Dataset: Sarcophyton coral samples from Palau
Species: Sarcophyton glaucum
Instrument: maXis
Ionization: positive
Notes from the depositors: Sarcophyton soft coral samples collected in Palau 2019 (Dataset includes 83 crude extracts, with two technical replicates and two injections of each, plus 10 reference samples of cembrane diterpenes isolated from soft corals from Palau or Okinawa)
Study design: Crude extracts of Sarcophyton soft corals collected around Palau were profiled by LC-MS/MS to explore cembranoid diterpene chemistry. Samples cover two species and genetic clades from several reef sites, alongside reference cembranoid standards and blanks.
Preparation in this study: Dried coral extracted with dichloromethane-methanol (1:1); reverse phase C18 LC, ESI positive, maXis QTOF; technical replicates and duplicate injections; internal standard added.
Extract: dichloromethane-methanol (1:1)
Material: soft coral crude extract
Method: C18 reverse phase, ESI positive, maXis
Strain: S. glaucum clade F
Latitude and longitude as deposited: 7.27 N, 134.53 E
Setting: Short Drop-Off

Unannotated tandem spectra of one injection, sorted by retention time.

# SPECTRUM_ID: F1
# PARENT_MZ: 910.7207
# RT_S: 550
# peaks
104.076 -> 11;
132.074 -> 4;
178.084 -> 2;
184.051 -> 2;
207.979 -> 1;
313.256 -> 1;
515.262 -> 1;
518.493 -> 2;
575.411 -> 1;
595.433 -> 1;
653.554 -> 1;
655.322 -> 1;
659.366 -> 2;
660.362 -> 1;
687.486 -> 2;
749.521 -> 1;
806.585 -> 1;
894.575 -> 1;
907.607 -> 1;
907.676 -> 1;
908.707 -> 1;
910.721 -> 100

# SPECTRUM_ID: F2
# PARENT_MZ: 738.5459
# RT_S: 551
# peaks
119.056 -> 5;
146.957 -> 8;
182.035 -> 4;
184.052 -> 100;
185.053 -> 4;
203.158 -> 4;
269.211 -> 4;
280.283 -> 4;
293.270 -> 32;
294.274 -> 5;
361.265 -> 47;
362.270 -> 10;
378.268 -> 11;
533.490 -> 6;
555.474 -> 6;
597.523 -> 5;
679.469 -> 20;
680.471 -> 11;
681.481 -> 4;
735.565 -> 4;
736.527 -> 4;
738.544 -> 12

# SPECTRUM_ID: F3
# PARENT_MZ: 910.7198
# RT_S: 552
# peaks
86.063 -> 1;
104.076 -> 10;
132.074 -> 4;
159.092 -> 1;
178.084 -> 1;
184.053 -> 1;
207.978 -> 1;
313.261 -> 1;
423.215 -> 2;
510.388 -> 1;
515.268 -> 1;
595.433 -> 1;
653.557 -> 1;
655.352 -> 1;
659.356 -> 3;
687.486 -> 2;
727.587 -> 1;
728.593 -> 1;
746.505 -> 1;
749.514 -> 1;
893.631 -> 1;
910.719 -> 100

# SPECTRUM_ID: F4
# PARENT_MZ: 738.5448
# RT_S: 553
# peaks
86.063 -> 5;
119.056 -> 5;
146.955 -> 7;
184.052 -> 100;
185.054 -> 5;
203.159 -> 7;
280.286 -> 4;
293.271 -> 30;
294.275 -> 5;
313.261 -> 4;
361.264 -> 46;
362.268 -> 12;
378.269 -> 11;
403.276 -> 7;
533.485 -> 5;
555.469 -> 5;
597.523 -> 4;
679.468 -> 16;
680.474 -> 8;
735.507 -> 3;
736.554 -> 3;
738.541 -> 11

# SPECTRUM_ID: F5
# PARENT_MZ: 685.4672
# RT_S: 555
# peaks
169.080 -> 1;
169.972 -> 1;
187.090 -> 1;
189.106 -> 1;
213.109 -> 1;
231.121 -> 1;
297.175 -> 1;
315.183 -> 1;
329.202 -> 2;
343.178 -> 1;
369.195 -> 18;
370.198 -> 4;
371.199 -> 1;
387.206 -> 3;
429.220 -> 9;
430.223 -> 2;
625.446 -> 6;
626.448 -> 2;
627.447 -> 1;
682.508 -> 1;
682.591 -> 1;
685.467 -> 100

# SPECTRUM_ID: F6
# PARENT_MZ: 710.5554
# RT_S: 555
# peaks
135.091 -> 10;
182.032 -> 10;
184.051 -> 51;
259.225 -> 16;
272.243 -> 11;
276.255 -> 100;
277.257 -> 21;
294.266 -> 15;
333.197 -> 12;
348.260 -> 11;
349.260 -> 10;
361.263 -> 45;
362.264 -> 16;
368.305 -> 10;
404.284 -> 10;
530.497 -> 21;
531.497 -> 13;
532.502 -> 13;
548.500 -> 10;
646.540 -> 10;
708.175 -> 10;
708.517 -> 20

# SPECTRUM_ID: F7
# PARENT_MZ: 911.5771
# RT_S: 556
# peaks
104.076 -> 4;
132.074 -> 2;
184.051 -> 1;
313.261 -> 1;
515.260 -> 1;
655.329 -> 3;
656.336 -> 1;
659.362 -> 7;
660.367 -> 3;
661.371 -> 1;
749.522 -> 1;
911.576 -> 100

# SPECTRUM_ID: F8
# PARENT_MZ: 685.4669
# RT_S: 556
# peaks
121.073 -> 1;
145.074 -> 1;
169.972 -> 2;
185.112 -> 1;
213.107 -> 1;
231.121 -> 1;
297.174 -> 1;
329.198 -> 2;
343.176 -> 1;
369.194 -> 21;
370.201 -> 4;
387.210 -> 2;
429.219 -> 10;
430.223 -> 2;
431.225 -> 1;
625.447 -> 6;
626.442 -> 3;
628.457 -> 1;
682.509 -> 2;
682.596 -> 2;
683.497 -> 2;
685.466 -> 100

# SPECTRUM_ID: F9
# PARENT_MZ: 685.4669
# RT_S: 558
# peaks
137.069 -> 1;
169.971 -> 1;
213.108 -> 1;
297.173 -> 1;
329.199 -> 1;
333.194 -> 1;
343.180 -> 1;
369.194 -> 20;
370.198 -> 4;
387.206 -> 2;
429.221 -> 11;
430.224 -> 3;
625.447 -> 6;
626.450 -> 3;
627.453 -> 1;
628.448 -> 1;
682.506 -> 1;
682.598 -> 2;
683.436 -> 1;
683.491 -> 1;
683.600 -> 1;
685.466 -> 100

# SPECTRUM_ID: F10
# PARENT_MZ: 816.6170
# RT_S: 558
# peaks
104.076 -> 57;
126.063 -> 21;
132.074 -> 28;
138.064 -> 39;
146.954 -> 18;
156.078 -> 15;
184.051 -> 100;
273.207 -> 15;
274.215 -> 14;
275.221 -> 29;
290.233 -> 25;
292.248 -> 16;
308.246 -> 29;
328.311 -> 55;
448.367 -> 14;
636.558 -> 29;
757.520 -> 28;
758.512 -> 15;
759.530 -> 15;
798.594 -> 62;
799.603 -> 38;
814.588 -> 53

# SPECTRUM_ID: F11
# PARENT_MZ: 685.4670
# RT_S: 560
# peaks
84.994 -> 4;
108.017 -> 6;
124.018 -> 4;
169.973 -> 12;
325.203 -> 3;
333.196 -> 6;
350.294 -> 18;
369.195 -> 14;
414.294 -> 6;
429.219 -> 26;
516.329 -> 3;
625.451 -> 9;
626.440 -> 5;
627.456 -> 5;
628.456 -> 8;
629.458 -> 4;
682.500 -> 11;
682.594 -> 12;
683.428 -> 5;
683.504 -> 10;
683.606 -> 8;
685.466 -> 100

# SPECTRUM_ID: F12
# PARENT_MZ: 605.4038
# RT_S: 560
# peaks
161.033 -> 3;
179.047 -> 6;
207.044 -> 13;
225.058 -> 32;
226.061 -> 3;
238.202 -> 2;
281.121 -> 2;
321.121 -> 2;
323.188 -> 3;
325.205 -> 2;
433.249 -> 11;
434.252 -> 3;
489.310 -> 3;
490.310 -> 2;
493.273 -> 10;
494.280 -> 3;
545.381 -> 22;
546.383 -> 7;
547.391 -> 2;
602.440 -> 14;
603.450 -> 10;
605.402 -> 100
